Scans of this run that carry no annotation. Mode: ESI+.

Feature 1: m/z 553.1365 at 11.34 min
<masses>126.0657 184.8890 223.1025 270.9520 278.2797 298.3532 353.4011 354.2471 379.9191 384.8380 430.9525 441.2148 441.8115 442.2198 445.4704 448.3775 497.2792 498.2188 498.2814 498.3877 499.2848 534.5360 550.4709 550.5369 550.6298 551.0367 551.3601 551.5107</masses>
<heights>3.28 3.00 3.28 3.07 3.14 2.94 3.07 3.00 3.00 2.94 3.14 26.95 3.07 5.19 3.28 3.00 100.00 3.00 35.91 2.94 4.23 3.21 3.00 3.21 4.50 3.14 6.41 3.48</heights>

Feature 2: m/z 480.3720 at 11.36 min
<masses>154.1566 193.1212 200.8634 226.9507 228.2327 239.9637 244.9246 256.2651 256.3091 277.1458 281.0055 342.8933 345.9180 377.3946 420.4540 426.3876 436.2656 437.5051 440.3528 441.2980 441.3389 452.3521 460.4853 461.3099 462.5117 477.4909 478.4089 478.5395</masses>
<heights>81.52 77.78 74.11 87.06 66.71 81.52 92.59 83.38 57.44 75.92 70.38 68.51 77.78 74.11 77.78 83.38 72.25 72.25 75.92 59.27 70.38 68.51 77.78 100.00 64.84 64.84 70.38 74.11</heights>

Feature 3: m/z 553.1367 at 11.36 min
<masses>105.0722 142.9406 236.0553 246.2282 254.2804 265.9634 282.3281 283.3121 331.2096 352.8878 385.2328 441.2201 442.2324 479.4984 497.2827 498.2757 499.2726 514.9901 549.5106 550.4814 550.6298 551.2548 551.3592 551.5103 551.6295</masses>
<heights>8.49 7.92 7.73 9.06 5.28 6.98 9.44 8.49 6.98 5.28 7.36 7.73 7.55 6.60 100.00 31.13 6.60 6.79 6.60 8.11 29.61 9.06 17.54 6.23 14.90</heights>

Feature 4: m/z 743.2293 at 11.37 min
<masses>151.1520 157.1060 198.0949 203.1602 271.3258 288.2339 332.2281 366.1482 368.3297 446.8075 526.4941 527.5090 554.5136 554.5464 558.4806 606.5434 630.5437 631.3889 632.3870 671.5884 691.2193 725.4825 739.4937 739.6574 740.6379 740.6885 741.5176 741.6376</masses>
<heights>64.47 75.00 59.22 63.16 68.45 71.07 57.91 61.84 61.84 59.22 63.16 68.45 84.22 57.91 61.84 85.53 65.78 57.91 98.69 84.22 61.84 96.07 59.22 96.07 84.22 63.16 82.91 100.00</heights>

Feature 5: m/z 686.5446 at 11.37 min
<masses>164.9901 174.1291 200.9565 226.9447 261.2140 284.3011 285.2984 302.3047 335.1581 484.4522 488.4200 522.4791 523.4927 527.2549 533.4328 617.5264 621.4095 627.2050 630.6403 661.8918 667.4432 683.4222 683.4550 683.5883 684.4209 684.4991 684.5535 684.5879</masses>
<heights>24.46 23.91 32.08 30.43 25.00 26.63 32.08 28.26 32.08 23.91 23.91 35.87 39.69 28.26 32.08 34.78 43.48 28.26 27.72 24.46 28.26 96.77 32.61 33.17 33.70 28.80 29.35 100.00</heights>

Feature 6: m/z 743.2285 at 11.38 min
<masses>145.1092 149.1306 158.9659 186.1388 267.1788 301.2090 313.2849 316.1932 340.0104 363.2866 392.3234 437.2806 522.5905 533.3153 546.4613 554.5326 615.5278 618.5235 656.5373 679.4761 683.3567 686.8056 705.4609 724.6180 740.6316 741.4901 741.6320 741.6855</masses>
<heights>33.53 31.76 42.35 30.00 32.94 27.65 28.24 27.65 28.24 29.41 31.76 31.76 29.41 29.41 29.41 31.76 32.94 30.59 28.24 30.00 28.24 33.53 34.12 51.76 100.00 28.24 99.38 42.94</heights>

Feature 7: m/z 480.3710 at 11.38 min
<masses>72.8942 206.1267 209.1233 226.9508 228.2328 242.2845 256.3072 270.3175 296.3176 365.3225 371.1731 402.3835 417.3667 427.0460 439.1408 441.3197 462.4606 462.5120 477.4344 478.4091 478.5441</masses>
<heights>73.33 63.34 76.67 61.66 59.99 100.00 98.28 65.01 66.64 75.00 73.33 76.67 65.01 78.30 66.64 50.00 66.64 66.64 51.67 63.34 71.65</heights>

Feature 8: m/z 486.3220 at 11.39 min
<masses>226.9520 326.3455 348.4248 349.1867 364.2886 416.4218 417.4401 429.2940 443.0046 443.3062 445.5382 447.0811 447.3379 465.5085 483.7693 484.3517 484.4871 484.5312</masses>
<heights>53.86 44.88 67.95 55.12 57.72 100.00 58.98 46.14 58.98 44.88 57.72 51.30 51.30 50.00 62.84 57.72 98.74 56.42</heights>

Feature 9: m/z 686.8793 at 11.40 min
<masses>190.9481 260.2019 266.2817 286.8605 325.2141 427.3705 430.9160 506.4757 523.4935 527.2278 529.1625 561.3770 616.5107 617.5440 621.4142 622.4244 622.8916 631.6200 649.6367 650.6121 683.4349 683.5436 683.5870 684.4316 684.5240 684.5474 684.5822 684.9449</masses>
<heights>36.37 39.67 36.37 41.32 48.76 39.67 36.37 36.37 53.73 38.86 38.02 40.51 76.85 64.47 100.00 60.36 42.16 42.16 38.02 36.37 80.21 71.93 49.59 45.46 60.36 51.24 62.84 38.02</heights>

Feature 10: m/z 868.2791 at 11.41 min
<masses>214.9698 226.9543 228.1544 244.9930 280.2186 327.8713 357.3329 387.3447 411.2416 429.3801 439.2591 483.2524 494.6053 498.8885 566.8973 608.6152 621.5005 637.2373 656.6437 715.5548 738.6125 770.5010 805.5978 864.5728 864.7641 865.5671 866.0297 866.5896</masses>
<heights>15.28 15.50 11.24 11.91 12.36 11.91 12.81 11.01 10.78 11.24 11.46 13.04 13.26 15.50 10.78 16.63 11.01 11.69 12.36 11.91 11.91 14.61 11.69 16.86 13.49 23.82 10.56 100.00</heights>

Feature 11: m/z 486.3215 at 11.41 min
<masses>176.1120 216.9276 226.9544 232.9771 236.1316 277.1853 416.4279 418.9932 421.1722 469.2208 483.2336 483.3312 483.3618 484.4747</masses>
<heights>52.59 57.71 56.40 47.46 78.22 58.98 55.13 38.45 51.27 46.14 100.00 57.71 75.64 62.84</heights>

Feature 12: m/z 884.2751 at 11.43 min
<masses>214.9678 243.9914 430.4433 500.5165 501.5158 512.5236 528.5461 560.2745 672.4124 698.4347 699.4482 754.4761 755.4761 756.4827 780.4849 781.4861 782.5048 783.5131 784.5048 785.5056 824.5367 826.5533 880.5932 880.6544 881.5170 881.5861 881.6097 882.5969</masses>
<heights>12.36 12.65 15.59 27.22 15.01 13.97 13.10 12.21 12.50 19.42 12.80 13.53 11.47 22.94 13.10 14.57 30.02 24.71 29.13 16.32 20.15 13.24 23.54 18.24 20.15 19.12 16.77 100.00</heights>

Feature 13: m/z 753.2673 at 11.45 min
<masses>142.9405 241.1023 416.2935 430.9169 459.1364 495.2763 547.2892 565.3392 616.5227 618.5326 669.4441 695.3373 707.2689 709.3771 710.3790 711.3701 721.5988 729.4948 749.4976 749.6553 749.8480 750.1746 750.5153 750.6259 750.8355 751.1753 751.5306 751.6193</masses>
<heights>17.85 18.57 20.71 23.92 19.65 25.00 23.92 19.65 26.43 19.28 29.99 26.06 18.20 74.97 53.20 63.91 18.20 20.36 32.86 21.78 26.06 34.63 43.92 46.07 19.99 30.35 100.00 27.49</heights>

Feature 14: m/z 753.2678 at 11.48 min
<masses>105.0718 134.0717 159.0822 198.9830 283.2909 308.2877 311.8726 324.2515 347.1710 350.2570 402.2899 429.2962 621.4000 626.9036 637.5366 706.8063 709.3777 710.3830 711.3748 749.5001 749.6182 750.1770 750.5166 750.6269 750.8544 751.1610 751.5280 751.6384</masses>
<heights>21.24 20.41 29.58 22.07 28.73 24.16 24.16 22.07 24.57 21.24 21.66 24.57 32.49 22.50 39.98 22.50 71.63 100.00 75.82 44.15 53.73 22.50 22.92 24.16 34.59 23.75 94.99 37.50</heights>

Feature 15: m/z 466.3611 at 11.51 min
<masses>202.1397 226.9456 227.9615 242.2837 301.1734 331.7884 390.2672 391.3137 396.0163 418.8873 463.2255 463.2769 463.3155 463.3711 463.7910 464.2912 464.5176</masses>
<heights>43.02 41.85 54.62 100.00 53.50 51.17 53.50 47.67 44.19 63.96 41.85 48.83 45.33 41.85 48.83 29.06 80.21</heights>

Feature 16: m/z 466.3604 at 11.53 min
<masses>105.0763 155.1268 158.9674 226.9537 242.2796 243.2829 248.0396 311.1363 343.2730 370.2495 375.2019 432.2967 463.3176 463.3553 463.7807 464.2997 464.5309</masses>
<heights>43.27 42.34 33.35 33.35 34.24 35.15 40.56 36.95 39.64 38.75 32.44 31.54 36.04 31.54 100.00 45.05 32.44</heights>

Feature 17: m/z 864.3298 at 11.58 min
<masses>136.0518 144.0418 144.8742 170.1627 214.9724 229.1473 236.0948 255.2241 313.2773 322.2416 425.4138 428.2390 439.3672 442.4261 456.0754 582.1417 605.3292 606.5990 611.3569 693.0876 777.9891 779.6108 817.7094 860.5311 861.5363 861.7515 862.5605 862.6725</masses>
<heights>48.87 55.68 52.26 52.26 52.26 50.00 56.81 55.68 50.00 50.00 65.91 50.00 56.81 54.55 55.68 68.17 53.42 50.00 50.00 51.13 51.13 62.52 64.78 54.55 77.28 54.55 100.00 70.44</heights>

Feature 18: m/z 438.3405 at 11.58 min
<masses>122.0802 139.0369 155.1068 158.1252 174.1236 214.2507 215.2568 219.1046 239.1287 279.3031 301.0772 367.2453 371.1664 372.1585 435.2908 436.4563</masses>
<heights>60.97 50.00 47.57 63.43 54.89 50.00 52.43 52.43 56.11 47.57 46.36 42.68 100.00 89.03 53.68 46.36</heights>

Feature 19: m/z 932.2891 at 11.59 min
<masses>158.9647 213.9625 215.9592 226.9519 232.2303 261.9539 482.4694 495.5558 512.5076 564.5018 644.3905 663.4414 714.7455 750.4732 753.5714 806.4959 807.5058 829.5396 834.5370 836.5622 864.6489 865.6487 866.6513 867.6682 869.5817 928.6449 929.7251 930.7314</masses>
<heights>9.67 16.50 12.16 9.67 12.83 9.17 15.33 10.67 13.83 12.83 10.00 9.17 8.50 8.83 10.50 9.17 17.16 8.33 10.67 12.16 100.00 44.17 18.66 11.66 9.00 9.17 10.33 8.33</heights>

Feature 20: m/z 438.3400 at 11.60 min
<masses>226.9536 243.0253 270.3203 284.2951 285.2918 293.9788 295.1982 368.9792 371.1553 372.1742 394.0950 404.2496 436.3735</masses>
<heights>78.16 90.87 76.37 100.00 89.08 67.27 65.45 90.87 80.01 69.09 63.63 65.45 67.27</heights>

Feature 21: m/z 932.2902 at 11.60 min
<masses>109.0960 158.9627 198.9360 213.9688 242.0087 244.9930 292.0439 388.1481 482.3475 550.2992 654.2861 703.4058 753.5549 834.5237 848.5355 850.5641 864.6493 865.6523 866.6591 867.6619 886.6277 888.5749 890.5990 927.6591 928.4683 929.5945 929.6458 930.7814</masses>
<heights>6.21 6.84 6.21 10.64 6.46 6.72 6.46 6.84 7.86 6.34 6.59 6.59 6.59 7.35 9.12 7.10 100.00 44.36 15.09 9.50 6.97 7.48 6.34 6.97 10.77 7.86 7.23 6.34</heights>

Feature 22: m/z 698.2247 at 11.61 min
<masses>101.0940 105.0743 180.1386 212.0891 226.9540 231.0977 233.1169 260.2563 300.2873 322.2991 336.9310 408.7596 416.3506 507.3804 560.5065 566.8748 618.4489 630.3787 640.4669 650.5538 665.6088 694.4144 694.4600 694.6085 695.4678 695.5159 696.0001 696.5239</masses>
<heights>27.73 25.54 26.62 21.75 100.00 29.90 35.33 22.29 22.29 29.35 23.38 24.46 29.35 27.73 56.54 38.58 24.46 22.29 29.35 22.83 22.29 23.38 23.92 35.88 29.90 27.73 48.38 57.08</heights>

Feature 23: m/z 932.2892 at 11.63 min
<masses>79.9700 226.9530 387.1691 483.3160 556.5828 559.4034 565.2405 593.2709 803.6272 804.5045 806.4989 833.5330 834.5341 834.5931 835.5238 843.5398 846.5364 847.5305 848.5452 864.6498 865.6564 866.6523 886.6313 888.5765 915.8303 927.4946 929.7218 930.6758</masses>
<heights>5.24 6.22 5.06 6.48 5.95 4.89 6.04 6.22 5.24 4.97 6.66 4.97 7.01 4.97 5.33 6.04 5.51 6.40 5.68 100.00 57.91 24.95 15.99 6.13 4.97 7.90 5.86 5.95</heights>

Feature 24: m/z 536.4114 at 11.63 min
<masses>232.7923 264.2686 265.2729 265.9670 266.2819 273.2044 284.3275 285.3022 301.1332 318.8004 362.2482 409.2108 453.7873 454.7850 471.7901 482.5365 493.5578 494.8231 509.5396 520.5130 533.4196 533.5374 533.8256 534.3255 534.3792 534.4982 534.5846 534.6245</masses>
<heights>27.16 55.48 23.12 22.54 46.24 22.54 21.96 31.22 20.81 42.21 23.70 21.96 31.22 19.08 28.32 18.50 27.16 26.01 27.16 52.01 25.43 21.96 30.64 20.81 22.54 100.00 41.06 21.96</heights>

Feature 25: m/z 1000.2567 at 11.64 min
<masses>48.9105 98.9941 149.0967 188.1099 198.9419 216.9659 244.0691 246.1879 292.9939 494.5670 495.2924 495.3943 522.2773 555.4050 571.3942 633.6616 671.4396 760.1595 767.6179 779.5571 864.6500 865.6589 866.6594 941.3118 997.6874 997.7527 998.6501 998.7061</masses>
<heights>5.65 5.78 6.44 9.59 5.78 6.84 6.44 6.05 7.89 12.61 6.05 5.78 6.05 5.65 6.05 5.78 6.30 5.78 5.78 7.75 100.00 51.27 12.74 5.78 11.83 8.15 5.78 10.77</heights>

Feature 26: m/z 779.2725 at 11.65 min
<masses>184.9654 193.0884 201.1686 352.2136 378.2969 380.2652 383.1974 395.3692 455.2996 459.2787 494.5640 522.5847 544.5224 576.4678 611.5510 613.7924 646.5366 746.8315 765.2278 774.8742 775.6007 775.8771 776.4730 776.6563 777.4919 777.5676 777.6543 777.7156</masses>
<heights>24.78 24.78 21.31 21.31 20.44 20.00 20.88 23.49 21.31 23.06 30.01 20.88 21.75 23.06 22.62 20.44 23.91 24.35 23.49 23.06 27.83 23.91 30.87 44.80 28.27 100.00 49.13 35.23</heights>

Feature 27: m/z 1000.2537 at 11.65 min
<masses>147.0675 164.1582 187.1479 293.8875 306.1897 405.2236 414.1618 447.2967 494.5697 516.8391 541.2441 617.4243 624.7468 626.6136 633.6252 680.6146 740.3898 756.6201 864.6550 864.7418 865.6586 866.6617 867.6512 997.5290 997.6195 997.7147 998.6865 998.7276</masses>
<heights>7.22 7.22 7.07 6.62 7.82 7.22 6.46 7.67 12.03 6.77 6.77 7.37 6.77 6.62 8.42 7.22 7.22 7.07 100.00 11.58 43.60 22.56 6.46 6.46 10.53 9.63 11.43 10.38</heights>

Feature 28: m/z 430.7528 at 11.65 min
<masses>158.9678 159.9654 165.0902 189.1214 226.9524 249.1038 261.1824 311.2704 314.1738 361.2268 362.9321 365.1978 428.3080 428.3511 428.4582 429.1650</masses>
<heights>9.37 7.74 17.10 9.37 100.00 7.13 8.15 7.13 8.15 7.13 7.33 8.76 7.33 11.81 7.94 8.96</heights>

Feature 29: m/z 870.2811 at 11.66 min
<masses>107.0523 142.9386 155.0280 193.1189 203.0529 218.1520 221.0865 226.9532 238.2502 256.1797 291.0016 353.3088 382.2514 444.4727 501.3181 553.3909 608.7982 609.6086 702.4843 865.6558 866.5984 866.6570 867.5906 867.6576 867.8918 868.6030 868.7467 868.7641</masses>
<heights>8.61 8.41 9.18 9.18 10.13 8.98 12.81 15.67 8.41 8.61 10.90 10.52 10.33 10.33 8.41 9.37 8.98 8.61 8.61 35.18 24.10 98.10 22.75 56.79 8.80 100.00 15.49 18.74</heights>

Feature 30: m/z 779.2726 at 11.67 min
<masses>125.0783 139.0375 386.2697 389.2401 507.4718 509.4148 521.3055 522.5948 524.3315 536.5461 616.5272 632.6412 639.5778 700.0026 762.9949 774.9426 775.5805 775.6626 775.8828 776.5312 776.5710 776.6122 776.6775 776.8878 777.4300 777.4928 777.5493 777.7130</masses>
<heights>21.11 22.40 22.83 20.25 21.54 22.83 37.07 35.76 21.11 27.15 30.16 20.25 24.57 20.25 28.01 21.54 20.25 37.07 55.16 29.73 56.02 52.13 20.25 22.83 38.34 33.18 100.00 28.44</heights>

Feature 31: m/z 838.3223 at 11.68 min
<masses>151.1476 179.1123 207.2173 226.9543 262.2532 265.1600 280.2628 298.2753 299.2772 347.3391 430.9228 498.9052 626.5898 644.5894 662.6061 663.6092 680.6194 681.6187 762.4178 771.4121 817.4460 835.4609 835.5572 835.6046 835.7115 836.4692 836.5603 836.6465</masses>
<heights>8.30 7.45 7.59 26.15 22.22 8.01 22.49 16.46 10.97 8.58 7.73 9.42 11.11 14.07 41.47 15.33 100.00 20.68 8.72 11.39 7.59 16.46 8.58 8.15 10.97 24.47 9.14 8.30</heights>

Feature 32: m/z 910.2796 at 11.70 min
<masses>213.9676 215.9633 226.9537 430.4402 498.4992 526.5330 527.5369 529.5533 532.2584 646.3447 698.4348 726.4584 752.5057 779.5558 780.4948 782.5029 808.5217 810.5225 812.5435 822.5250 824.5409 838.6443 839.6380 840.6472 863.5735 907.6266 908.6113 908.7122</masses>
<heights>32.06 45.19 22.44 23.40 29.17 25.00 29.48 22.76 22.44 23.40 24.04 29.17 22.76 28.20 25.96 51.92 42.30 36.85 26.28 22.12 30.76 87.51 87.51 40.07 24.04 41.99 100.00 25.32</heights>

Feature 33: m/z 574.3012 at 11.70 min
<masses>165.0954 231.0984 270.9924 282.2822 290.2824 317.2043 319.1993 373.2357 376.3565 440.1620 446.4303 530.5228 531.5219 538.5486 553.7330 554.5194 556.4618 558.5392 570.5204 570.5652 571.3290 571.3656 571.4291 571.5475 571.6142 571.7759 572.5131 572.5492</masses>
<heights>75.01 45.01 71.24 60.01 48.76 45.01 50.00 47.52 47.52 46.25 47.52 100.00 80.03 45.01 46.25 30.01 51.27 67.51 58.77 37.51 52.51 58.77 50.00 52.51 56.23 57.53 81.27 76.25</heights>

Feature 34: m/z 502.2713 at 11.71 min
<masses>158.9603 184.8897 226.9540 231.0984 294.9562 319.1353 320.8655 355.2606 362.9323 434.4149 437.2318 462.6758 479.8566 485.1942 499.3502 500.4416 500.5172</masses>
<heights>46.58 42.05 52.28 61.34 46.58 39.78 39.78 40.92 38.64 51.14 50.00 51.14 44.31 43.17 61.34 100.00 96.58</heights>

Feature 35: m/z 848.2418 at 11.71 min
<masses>150.0876 223.1242 249.2579 251.9736 294.9496 354.2448 515.2436 566.2954 574.5059 591.2449 663.5845 663.6212 664.6025 665.6119 680.6161 681.6191 682.6291 682.8909 779.5621 780.5681 781.5701 844.5879 845.0738 845.2994 845.5674 846.5677 846.6180 846.7229</masses>
<heights>8.20 8.36 7.73 7.57 9.62 8.36 9.62 8.67 9.78 7.73 8.51 14.99 16.09 8.36 14.83 8.04 10.10 7.57 100.00 52.20 14.99 9.47 8.67 7.57 8.36 14.20 12.94 19.40</heights>

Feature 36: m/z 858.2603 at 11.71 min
<masses>121.0691 136.0547 201.1687 214.9717 231.1227 370.9057 391.2805 412.3456 419.9086 494.5584 515.5327 531.2477 553.3724 555.4623 560.8221 605.2734 624.7522 643.4994 670.4030 670.5851 756.4673 798.7056 847.4880 854.6089 855.5983 855.6685 856.5856 856.7159</masses>
<heights>28.50 27.42 29.57 25.81 29.03 26.89 24.74 27.96 24.74 40.33 25.81 35.47 26.89 26.35 25.81 80.11 33.86 26.89 39.25 24.74 42.47 27.42 25.26 60.75 46.25 43.56 100.00 33.86</heights>

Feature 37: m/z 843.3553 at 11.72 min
<masses>226.9502 245.2270 262.2519 263.2367 280.2615 298.2724 299.2810 367.3719 466.3867 644.6055 662.6049 663.6128 680.6162 680.7225 681.6227 682.6252 779.5605 780.5645 838.6456 839.4938 839.5665 839.6365 840.5616 840.6459 840.8151 841.5632 841.6305 841.7121</masses>
<heights>5.58 6.71 18.24 6.86 18.24 12.96 5.73 4.60 6.48 5.28 22.84 13.49 100.00 5.20 23.44 11.38 27.12 5.50 6.71 7.01 5.12 43.12 11.00 21.40 5.05 12.05 6.40 5.20</heights>

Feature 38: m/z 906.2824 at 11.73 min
<masses>136.0544 198.9375 226.9531 344.3313 526.5287 614.2746 660.5720 696.4462 726.4569 778.5381 780.4903 781.4993 784.4965 808.5117 809.5233 822.5400 836.5447 838.6349 838.7053 839.6343 840.6426 850.5640 863.5656 863.6426 864.5776 865.5644 904.5829 904.6677</masses>
<heights>12.63 11.08 18.57 11.08 11.08 9.67 9.20 9.05 10.77 11.86 10.61 10.46 12.79 20.75 13.57 11.86 9.83 100.00 12.17 55.71 18.87 9.36 9.99 9.20 10.30 13.88 10.46 11.86</heights>

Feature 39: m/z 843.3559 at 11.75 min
<masses>183.1131 226.9520 262.2541 263.2509 280.2637 298.2736 316.2821 351.1383 642.5544 644.5949 662.6034 663.6141 664.6250 680.6172 681.6197 682.6201 683.6159 737.5918 779.5565 780.5674 838.6309 839.5157 839.6370 840.5665 840.6443 841.4704 841.5996 841.6660</masses>
<heights>3.65 6.71 9.77 7.84 7.04 4.24 5.37 3.11 4.08 5.58 14.01 7.52 4.08 100.00 58.98 16.59 3.87 3.65 14.93 4.08 8.75 4.73 69.53 11.38 23.03 3.54 6.39 13.27</heights>

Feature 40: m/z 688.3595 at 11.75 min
<masses>145.1045 165.0516 243.1760 305.8690 347.3448 348.2764 400.4618 438.3301 444.4523 488.8384 504.4178 511.3335 538.5013 603.4225 616.5605 620.4358 621.4055 621.4903 622.4171 684.5315 684.5927 685.4342 685.6054 686.2323 686.4445 686.5974 686.6708 686.7925</masses>
<heights>19.28 18.48 20.49 23.30 18.48 18.48 20.09 21.30 27.32 18.88 25.31 22.10 18.88 21.30 20.49 20.90 30.14 19.28 24.90 28.93 25.72 100.00 33.35 21.30 73.55 40.97 21.69 65.11</heights>

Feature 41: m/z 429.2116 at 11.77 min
<masses>82.9436 105.0350 107.9631 119.0466 133.0616 149.0468 158.9091 165.0371 166.0400 173.0813 177.0321 178.0627 190.0630 191.0423 201.0585 205.0515 226.8776 227.8803 233.0723 261.1007 289.1293 303.1346 362.8057 373.1816 387.2582 411.2161 426.1348 427.1571</masses>
<heights>7.26 7.26 6.52 9.18 7.85 6.37 19.55 58.50 6.52 8.29 10.52 6.37 6.96 12.29 13.47 11.11 100.00 8.00 6.67 6.22 6.96 10.36 8.14 7.26 8.44 10.81 7.85 19.70</heights>

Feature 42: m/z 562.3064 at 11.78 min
<masses>131.0471 161.0634 215.0566 226.8782 229.0015 251.0334 265.0121 277.0662 281.0381 285.0182 312.2158 317.2140 330.7331 332.1059 377.0132 430.7673 464.3228 482.3871 500.7693 544.4455 548.3710 559.0814 559.1946 559.3339 559.3798 560.1974 560.3083 560.3829</masses>
<heights>37.22 27.92 31.78 32.57 33.33 31.02 31.78 31.78 31.78 39.54 31.78 31.78 29.47 28.68 33.33 31.78 38.77 31.78 31.02 27.92 40.32 28.68 48.84 62.03 28.68 46.53 100.00 56.58</heights>

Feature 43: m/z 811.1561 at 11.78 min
<masses>121.0282 142.8904 226.8772 234.1033 262.1685 286.0942 382.1341 440.2805 522.4246 535.0877 536.0919 555.0382 583.0582 584.0524 597.3650 601.0897 636.3818 654.3824 683.3227 684.3420 712.3611 732.1825 736.3719 807.3958 808.2389 808.2835 809.2557 809.3194</masses>
<heights>47.20 80.02 100.00 40.81 41.60 47.20 40.81 47.20 41.60 79.20 54.39 98.41 98.41 58.40 41.60 40.01 76.78 78.38 43.99 40.01 52.00 46.41 42.40 51.21 61.58 90.40 84.03 71.19</heights>

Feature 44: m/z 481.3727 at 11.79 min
<masses>101.0842 224.1675 228.1893 235.8998 238.1667 254.2040 256.2079 275.0792 294.8329 305.0221 342.8300 364.2310 383.0682 413.1885 420.3142 422.3368 439.7253 441.1786 462.3123 463.2343 463.3125 464.2542 464.3163 478.7536</masses>
<heights>7.44 8.30 14.04 7.66 8.30 11.27 17.44 7.44 10.64 9.36 8.51 7.44 7.44 10.21 17.65 6.17 7.66 10.21 100.00 9.57 61.91 9.15 9.15 8.08</heights>

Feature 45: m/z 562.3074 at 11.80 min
<masses>109.0636 134.0526 145.0485 179.0623 199.0349 226.8752 263.0365 325.2627 350.0814 362.8043 384.1982 424.9967 475.0686 506.4220 507.7886 530.2394 531.2479 533.6031 542.2514 558.1946 559.1046 559.1896 559.2759 559.3326 559.9023 560.1048 560.2008 560.3105</masses>
<heights>22.72 16.53 20.65 17.76 21.90 51.23 17.76 17.35 16.94 73.12 20.25 16.53 16.11 23.97 18.60 16.11 17.35 17.35 17.76 17.35 25.62 89.66 21.48 23.97 19.83 20.25 26.02 100.00</heights>

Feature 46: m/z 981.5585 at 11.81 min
<masses>176.0240 215.0682 226.8782 238.0745 258.0999 401.1556 416.0163 417.1290 441.1473 442.0815 494.0815 502.2876 503.2932 504.3036 591.0738 623.2039 720.2783 793.3327 811.1862 850.2618 915.2978 924.8292 977.1747 978.1510 978.1974 978.2830 978.3760 979.5803</masses>
<heights>8.18 8.36 8.18 9.08 9.08 9.08 8.36 8.18 9.43 8.72 9.25 100.00 43.07 23.13 10.68 8.18 8.72 10.14 8.18 8.90 10.68 8.72 9.97 9.97 16.37 10.50 14.77 9.43</heights>

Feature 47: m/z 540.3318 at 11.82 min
<masses>254.2887 255.2853 256.2623 257.2701 264.2684 266.2838 271.2345 274.2747 282.2818 283.2892 284.2931 284.3251 285.2995 286.3046 301.1161 302.3029 312.3350 452.1074 499.2914 504.5089 520.6028 522.5257 523.5347 524.5285 536.6143 537.2418 537.6115 538.6115</masses>
<heights>20.60 11.66 36.47 27.29 19.85 52.09 10.17 10.91 11.66 10.17 78.92 13.90 25.30 10.42 16.63 22.57 11.16 11.66 11.66 25.30 12.65 100.00 40.68 12.90 11.16 13.15 42.17 31.77</heights>

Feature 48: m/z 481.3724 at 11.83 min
<masses>228.2782 235.2737 256.3006 263.1188 322.3539 351.3326 358.8966 404.3785 406.7190 420.4558 421.4716 431.3463 441.3063 462.4662 463.4728 464.4679 479.3505 479.3974</masses>
<heights>21.67 18.75 14.58 22.50 21.67 16.67 14.58 15.42 17.50 30.40 24.58 17.08 30.83 100.00 33.74 28.33 14.58 12.92</heights>

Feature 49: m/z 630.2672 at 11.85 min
<masses>105.0340 158.9314 165.0393 179.0461 216.0378 218.8503 226.8762 294.8494 294.9554 362.8025 374.1552 387.1751 430.7677 462.0822 489.4654 498.7401 502.4753 504.5782 524.3401 561.3229 562.2234 562.3284 563.3279 564.3318 612.1114 628.1004 628.1926 628.3632</masses>
<heights>11.55 8.97 7.59 6.38 6.90 6.03 17.07 6.55 6.21 21.03 6.73 7.07 7.76 8.45 8.45 13.45 6.55 7.24 6.90 7.24 11.38 100.00 39.82 7.24 6.90 11.38 7.59 21.03</heights>

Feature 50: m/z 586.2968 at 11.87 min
<masses>118.9436 134.0098 174.0331 182.0305 201.9622 226.8043 282.0980 283.0951 362.6938 454.9989 508.1918 520.1459 524.2374 540.1667 553.4250 554.0102 566.1647 568.0634 581.9914 582.1946 582.5037 582.9544 583.0142 583.0673 583.5053 584.0417 584.1497 584.5062</masses>
<heights>44.12 46.06 41.16 40.18 52.93 40.18 56.84 43.13 42.15 54.90 82.33 41.16 41.16 62.75 55.88 71.52 46.06 41.16 42.15 41.16 60.78 67.64 84.30 51.94 54.90 59.79 100.00 81.37</heights>

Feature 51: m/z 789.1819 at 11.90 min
<masses>135.0385 142.8931 149.0688 214.9959 230.9175 248.9326 251.0120 297.0008 314.1802 317.1971 325.1257 346.0844 353.1552 366.1332 475.1481 490.1590 508.3823 516.1010 563.2720 564.2719 565.2719 573.3172 644.4095 684.3411 730.2874 785.4312 786.4097 787.4079</masses>
<heights>22.17 27.15 22.62 23.53 25.79 22.62 26.70 22.62 27.15 37.11 22.62 36.65 23.08 26.70 26.70 23.98 23.08 23.53 99.57 48.41 31.22 22.62 23.53 34.39 27.15 23.98 100.00 58.83</heights>

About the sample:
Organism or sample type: Cyanobacteria
MS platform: maXis
Study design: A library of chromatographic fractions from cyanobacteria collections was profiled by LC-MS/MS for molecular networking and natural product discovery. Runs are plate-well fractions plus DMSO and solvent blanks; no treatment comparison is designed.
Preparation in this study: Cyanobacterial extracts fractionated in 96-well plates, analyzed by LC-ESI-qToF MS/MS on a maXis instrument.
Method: LC-ESI-qToF MS/MS, maXis
Dataset: Cyanobacteria
